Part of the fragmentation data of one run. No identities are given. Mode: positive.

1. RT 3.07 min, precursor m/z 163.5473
{"masses": [95.0590,115.0379,122.0392,135.0468],
 "heights": [358,274,999,536]}

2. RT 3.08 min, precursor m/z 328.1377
{"masses": [209.0663,244.0318,249.0842,290.1111,291.1180,292.1227,295.1438,326.0868],
 "heights": [24,35,32,38,182,50,29,999]}

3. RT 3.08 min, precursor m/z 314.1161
{"masses": [149.0568,185.0954,212.8758,230.0737,250.9451,272.9008,273.0940,274.0916,277.1550,278.1502,286.1049,312.0686,312.1214,314.1176],
 "heights": [76,55,50,75,78,53,114,52,80,64,55,105,999,587]}

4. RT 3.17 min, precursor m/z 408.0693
{"masses": [80.9484,83.0216,121.0089,180.0445,222.8998,265.0800,283.0923,312.0791,326.0962,327.1071,328.0787,348.0654,363.0223,389.0436],
 "heights": [135,141,118,121,111,276,155,188,976,999,111,128,111,131]}

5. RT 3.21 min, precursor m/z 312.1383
{"masses": [132.9885,174.9000,191.9710,192.8509,197.0353,238.0942,266.0994,277.1479,280.1037,281.1161,282.1254,293.1674,310.1799,312.1363],
 "heights": [76,76,60,57,84,57,69,43,65,569,60,65,69,999]}

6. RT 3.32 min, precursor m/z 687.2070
{"masses": [134.0490,221.1422,252.9024,282.1294,295.1353,297.1517,328.1124,329.1143,331.1362,342.0888,361.0837,407.2491,547.7692,608.9958],
 "heights": [71,73,73,130,138,461,999,123,97,89,84,79,89,77]}

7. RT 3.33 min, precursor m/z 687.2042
{"masses": [127.1423,182.0666,234.9077,282.1207,285.1404,297.1516,298.1504,300.1607,328.1130,329.1176,331.1288,361.0933,628.9856,687.2069],
 "heights": [94,83,89,90,90,271,113,188,999,190,146,87,72,366]}

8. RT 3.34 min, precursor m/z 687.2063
{"masses": [270.1566,282.1425,283.1255,297.1444,298.1506,328.1137,329.1115,331.1305,362.0992,542.8574,542.9867,543.9195,644.0070,687.2081],
 "heights": [119,128,213,648,119,999,366,175,147,119,125,125,132,645]}

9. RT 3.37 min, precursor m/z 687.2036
{"masses": [198.0606,298.1223,313.1461,314.0629,314.1355,328.1206,344.1067,345.1075,346.1034,351.9167,377.0802,416.7834,642.9288,687.1940],
 "heights": [164,406,323,83,114,150,999,135,119,90,180,88,100,173]}

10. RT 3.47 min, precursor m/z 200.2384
{"masses": [115.9582,161.0485,163.0015,178.9686,181.9826,187.9673,200.2390],
 "heights": [64,93,72,75,100,106,999]}

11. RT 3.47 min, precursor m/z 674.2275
{"masses": [90.9792,152.0938,282.1272,297.1493,298.1522,300.1686,328.1125,329.1128,330.1099,331.1294,332.1426,449.8184,671.2147,674.2300],
 "heights": [90,98,274,513,178,243,999,142,237,649,96,90,128,220]}

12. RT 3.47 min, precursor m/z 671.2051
{"masses": [142.0916,165.0235,201.7780,273.1553,282.1255,295.1337,297.1479,328.1125,329.1153,331.1323,361.0909,362.1070,364.0930,671.2046],
 "heights": [41,43,43,46,91,85,341,999,155,220,105,53,51,79]}

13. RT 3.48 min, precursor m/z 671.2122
{"masses": [149.0735,182.0645,282.1216,285.1413,295.1332,297.1484,328.1116,329.1110,330.0928,330.1255,331.1349,361.0927,364.1051,671.2114],
 "heights": [48,93,125,38,35,512,999,165,40,45,175,154,35,276]}

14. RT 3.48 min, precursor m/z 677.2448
{"masses": [295.1255,297.1493,298.1466,300.1698,310.1287,328.1123,329.1031,330.1195,331.1285,332.1389,361.0934,364.1102,674.2371,675.2242],
 "heights": [125,792,288,638,123,999,188,377,944,225,141,195,400,270]}

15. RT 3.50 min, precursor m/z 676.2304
{"masses": [182.0627,282.1257,297.1475,299.1517,300.1658,301.1736,328.1128,329.1119,330.1196,331.1331,332.1329,364.1114,378.1129,674.2443],
 "heights": [116,149,395,131,272,109,999,297,349,819,208,101,106,256]}

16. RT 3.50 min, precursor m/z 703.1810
{"masses": [182.0570,282.1326,297.1501,310.1204,311.1192,313.1392,314.1382,324.8807,328.1126,344.7730,408.0996,610.4554,644.0124,645.0110],
 "heights": [41,35,172,57,40,78,67,37,49,40,42,44,999,173]}

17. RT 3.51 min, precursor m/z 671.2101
{"masses": [149.0706,182.0608,282.1269,285.1408,297.1483,298.1511,300.1661,328.1127,329.1181,330.1086,331.1295,361.0903,362.0990,671.2100],
 "heights": [39,50,96,54,625,88,83,999,110,73,134,119,47,169]}

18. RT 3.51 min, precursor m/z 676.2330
{"masses": [182.0661,285.1436,297.1476,298.1499,300.1696,301.1652,328.1101,329.1094,330.1031,331.1325,332.1361,364.1003,673.2059,674.2286],
 "heights": [147,150,999,232,594,294,676,219,375,973,209,212,300,278]}

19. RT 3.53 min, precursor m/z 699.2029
{"masses": [188.0618,216.8702,248.8736,288.9183,310.1184,381.9586,382.9912,443.7316,464.7588,482.8105,537.8210,576.8055,640.9188,644.0054],
 "heights": [120,155,103,100,750,100,116,155,110,133,107,113,116,999]}

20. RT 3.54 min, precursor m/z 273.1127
{"masses": [154.0221,164.0526,171.0761,198.1849,213.1227,214.9245,215.1425],
 "heights": [999,791,354,458,749,708,708]}

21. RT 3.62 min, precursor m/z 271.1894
{"masses": [200.1621,254.2527,271.1899],
 "heights": [180,191,999]}

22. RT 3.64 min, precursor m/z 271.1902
{"masses": [83.0216,191.1439,210.9207,213.1239,215.1425,230.9489,230.9875,252.2009,254.1157,254.2469,255.1629,269.2339,271.1894],
 "heights": [108,66,84,45,145,42,63,64,33,49,202,50,999]}

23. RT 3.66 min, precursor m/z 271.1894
{"masses": [83.0202,194.1689,195.1430,211.2109,215.1497,219.1345,223.2666,253.1740,255.1571,271.1892],
 "heights": [65,50,86,35,32,25,30,33,154,999]}

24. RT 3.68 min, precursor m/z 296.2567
{"masses": [80.9499,116.0579,149.0972,152.9686,194.9591,195.0976,196.1043,222.9611,249.0054,282.1039,283.1204,292.9605,296.2581],
 "heights": [82,64,215,114,49,52,89,104,52,87,40,74,999]}

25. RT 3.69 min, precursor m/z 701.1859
{"masses": [232.8365,294.0886,296.1018,299.1213,311.1403,312.0945,313.0934,327.1219,589.1815,604.2121,644.0079,645.0160,683.1647,686.2043],
 "heights": [62,210,359,65,84,186,156,95,184,139,999,107,125,115]}

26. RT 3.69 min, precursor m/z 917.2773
{"masses": [296.2150,296.2575,297.2618,335.8211,540.8190,598.7660,654.3137,655.9751,717.0073,726.8690,748.8969,770.8494,793.1275,900.9569],
 "heights": [53,999,336,62,43,43,35,48,40,47,48,48,47,100]}

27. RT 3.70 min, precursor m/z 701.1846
{"masses": [83.0248,204.1025,294.0881,296.0543,296.1029,297.1014,311.1306,327.1260,604.2037,620.9590,644.0081,645.0214,655.8950,683.1795],
 "heights": [51,54,133,53,369,86,83,150,53,53,999,124,54,68]}

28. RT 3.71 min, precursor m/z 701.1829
{"masses": [258.9478,294.0903,296.1015,299.1219,311.1212,312.1064,313.1005,314.0949,327.1245,440.0257,455.9807,593.2051,644.0109,645.0139],
 "heights": [47,177,317,99,61,148,116,53,66,48,46,66,999,138]}

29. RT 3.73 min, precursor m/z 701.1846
{"masses": [294.0913,296.1033,297.1048,311.1188,312.1006,327.1200,328.1317,589.1829,620.2393,644.0110,645.0114,683.1701,685.1753,701.1846],
 "heights": [330,378,135,74,218,65,66,79,121,999,181,98,106,119]}

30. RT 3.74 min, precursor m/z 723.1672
{"masses": [83.0200,208.0564,334.0785,334.6593,335.0804,349.1121,641.6396,644.5293,659.2252,660.2173,675.9778,680.0054,708.5788,723.1635],
 "heights": [68,101,999,101,78,169,94,73,132,94,85,75,78,388]}

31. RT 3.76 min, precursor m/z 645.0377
{"masses": [140.0729,164.1194,267.0592,341.9130,342.8327,361.1568,426.8172,434.8637,438.8289,579.9691,603.0153,621.1644,624.7065,642.9945],
 "heights": [363,363,999,454,363,484,530,439,348,469,500,363,484,378]}

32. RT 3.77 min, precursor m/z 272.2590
{"masses": [80.9476,96.9223,136.9650,159.0799,213.1267,224.2385,232.9276,233.1577,254.2136,254.2513,255.2537,272.2610],
 "heights": [78,92,86,67,140,67,97,94,73,668,89,999]}

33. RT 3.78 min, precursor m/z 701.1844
{"masses": [294.0877,296.1049,297.1034,299.1296,300.1364,311.1270,312.0998,327.1261,340.9495,589.1737,644.0113,645.0016,683.1781,701.1802],
 "heights": [444,420,100,66,67,83,473,129,67,93,999,109,101,143]}

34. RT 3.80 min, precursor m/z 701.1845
{"masses": [176.0346,294.0858,296.1021,310.1283,311.1332,312.0994,313.1091,327.1280,604.2137,605.2121,644.0127,645.0028,683.1854,698.4256],
 "heights": [74,148,170,79,113,84,67,77,101,67,999,131,89,72]}

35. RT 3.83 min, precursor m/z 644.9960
{"masses": [80.9511,83.0200,278.8889,304.8882,316.0793,375.2202,388.8741,408.8295,412.8731,441.9598,468.7664,535.6764,542.8952,644.9895],
 "heights": [890,847,629,804,565,716,565,651,695,673,521,565,847,999]}

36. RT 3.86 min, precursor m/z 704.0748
{"masses": [295.0911,298.1543,318.0833,319.0830,325.0511,334.1140,525.8237,547.0551,600.8575,644.0110,645.0212,645.9709,681.0705,701.3340],
 "heights": [35,35,142,58,38,37,43,36,39,999,113,39,46,46]}

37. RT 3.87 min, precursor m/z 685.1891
{"masses": [281.0749,296.1046,297.1059,298.1167,299.1235,300.1230,311.1279,312.1345,314.1497,685.1844],
 "heights": [22,999,204,33,151,23,253,65,55,92]}

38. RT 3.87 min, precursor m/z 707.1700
{"masses": [318.0871,319.0907,321.1077,322.1056,333.1078,336.0952,337.0971,613.1768,643.2295,644.0128,644.2307,645.0121,646.2338,707.1655],
 "heights": [999,103,279,68,66,117,78,96,198,462,76,160,81,260]}

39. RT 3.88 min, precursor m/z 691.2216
{"masses": [282.0750,296.1046,297.1055,298.1034,299.1220,300.1251,301.1247,311.1276,312.1397,314.1418,315.1468,625.0964,688.2115,691.2168],
 "heights": [41,963,279,64,999,254,60,266,47,341,80,44,197,92]}

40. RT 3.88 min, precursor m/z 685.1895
{"masses": [296.1046,297.1075,298.1097,299.1225,311.1285,312.1318,314.1474,685.1867],
 "heights": [999,152,44,87,236,50,26,52]}

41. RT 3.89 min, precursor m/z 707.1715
{"masses": [318.0861,319.0912,321.1069,333.1138,336.0928,337.1119,339.1154,613.1858,643.2271,644.0121,644.2350,645.0078,646.2539,707.1773],
 "heights": [999,164,172,81,119,60,55,140,148,807,58,155,59,217]}

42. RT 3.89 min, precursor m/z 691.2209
{"masses": [134.9646,296.1033,297.1044,298.1126,299.0806,299.1230,300.1219,311.1277,312.1318,314.1413,606.9749,675.6331,688.2064,689.2308],
 "heights": [50,380,189,112,38,999,125,167,79,121,41,40,203,63]}

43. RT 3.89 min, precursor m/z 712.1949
{"masses": [128.9536,316.9837,318.0859,319.0833,321.1049,339.1145,475.0336,478.8534,616.1900,644.0184,646.2585,650.2401,665.1169,710.2065],
 "heights": [112,141,999,171,437,214,122,108,250,122,155,151,118,207]}

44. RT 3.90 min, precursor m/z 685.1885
{"masses": [296.1051,297.1050,299.1205,300.1237,311.1301,312.1288,314.1512,431.8085,564.3674,685.1807],
 "heights": [999,161,137,31,301,77,60,25,24,64]}

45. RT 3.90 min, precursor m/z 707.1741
{"masses": [317.8265,318.0838,319.0844,320.1010,336.0939,437.1884,446.7592,594.8707,643.2267,644.0109,645.0225,645.2481,646.0266,707.1710],
 "heights": [49,331,36,36,115,38,36,41,104,999,161,36,62,159]}

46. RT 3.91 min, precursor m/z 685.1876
{"masses": [253.0858,296.1049,297.1078,298.1154,299.1245,300.1218,311.1277,312.1302,314.1462,315.1462,643.9862,685.1957],
 "heights": [21,999,162,31,132,36,448,51,89,25,22,75]}

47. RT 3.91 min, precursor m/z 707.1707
{"masses": [318.0858,319.0902,321.1098,321.2070,333.1045,336.0988,339.1075,613.1848,635.8854,644.0133,644.2185,645.0275,666.0186,707.1682],
 "heights": [999,224,210,93,81,89,141,85,81,491,189,193,117,367]}

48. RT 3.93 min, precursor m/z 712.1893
{"masses": [316.1221,318.0864,319.0873,320.0933,321.1046,333.1146,336.0964,339.1180,634.8547,644.2171,646.2532,709.1781,710.1984,712.1880],
 "heights": [124,999,494,202,807,246,141,168,151,131,360,541,602,259]}

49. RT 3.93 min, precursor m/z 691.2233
{"masses": [206.1293,208.0434,253.0826,296.1031,297.1093,298.1062,299.0899,299.1243,300.1324,311.1221,312.1218,314.1476,315.1467,467.7971],
 "heights": [43,41,40,999,196,58,94,697,189,111,53,256,90,43]}

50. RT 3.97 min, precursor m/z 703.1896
{"masses": [99.9837,129.8733,249.1821,295.0945,310.1211,318.0882,359.2083,360.1109,411.1479,526.6821,535.9904,644.0134,645.0150,645.9974],
 "heights": [59,56,44,59,132,145,44,51,42,45,76,999,132,59]}

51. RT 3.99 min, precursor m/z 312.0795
{"masses": [131.0849,139.1497,190.8540,203.0173,249.0060,268.0587,269.0590,272.0782,296.0466,297.0596,298.0511],
 "heights": [315,166,245,307,359,307,210,298,201,999,228]}

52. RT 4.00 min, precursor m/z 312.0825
{"masses": [179.1125,194.9382,212.8409,237.1145,269.0807,271.0728,272.9146,284.0648,288.9604,296.2041,297.0273,297.0576,300.0745,312.0823],
 "heights": [47,45,32,61,41,37,35,45,60,37,36,37,34,999]}

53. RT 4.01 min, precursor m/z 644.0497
{"masses": [242.8709,244.9893,296.9807,337.0995,348.8982,387.9625,411.1734,428.7789,487.0059,496.9751,497.0665,504.8293,550.9907,596.7881],
 "heights": [378,333,999,514,363,621,469,514,378,378,409,424,484,484]}

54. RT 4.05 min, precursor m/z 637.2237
{"masses": [311.0726,314.0864,323.2559,324.2946,326.0352,326.0947,328.0983,329.1204,398.8375,454.7175,464.9685,525.9460,541.0593,616.2023],
 "heights": [285,71,80,85,139,999,111,106,118,80,75,85,68,68]}

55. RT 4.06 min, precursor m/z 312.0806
{"masses": [80.9464,163.0662,164.0611,179.0327,183.0984,201.0441,270.9206,297.0597,298.0569,312.0814],
 "heights": [48,27,36,48,48,40,27,250,120,999]}

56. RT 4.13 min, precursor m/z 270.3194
{"masses": [152.9746,171.0521,183.0763,203.0203,210.9081,215.1440,235.2136,270.3159],
 "heights": [44,44,42,52,54,36,36,999]}

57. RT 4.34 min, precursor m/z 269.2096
{"masses": [162.0597,162.9207,163.0077,163.9664,210.9058,216.2638,217.1973],
 "heights": [636,659,999,545,636,613,726]}

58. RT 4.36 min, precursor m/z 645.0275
{"masses": [123.0789,232.1276,302.8162,355.1497,431.1356,456.8645,520.0801,522.9968,530.1330,530.1749,572.6887,576.9944,582.9813,593.9032],
 "heights": [599,844,755,599,577,888,688,533,710,644,621,844,999,710]}

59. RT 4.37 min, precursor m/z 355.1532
{"masses": [83.0198,99.0640,113.0778,117.0726,127.1449,147.0836,151.1175,152.0895,218.2005,253.1808,291.9309,313.2886,324.0857,355.1544],
 "heights": [103,127,103,123,103,110,154,96,133,130,133,130,144,999]}

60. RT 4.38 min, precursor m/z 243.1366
{"masses": [83.0225,120.0110,243.1355],
 "heights": [52,43,999]}

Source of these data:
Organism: Homo sapiens
Instrument: maXis
Study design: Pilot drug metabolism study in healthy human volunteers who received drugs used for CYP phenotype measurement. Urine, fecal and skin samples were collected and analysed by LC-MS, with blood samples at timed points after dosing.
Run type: standard
Dataset: DrugMetabolism
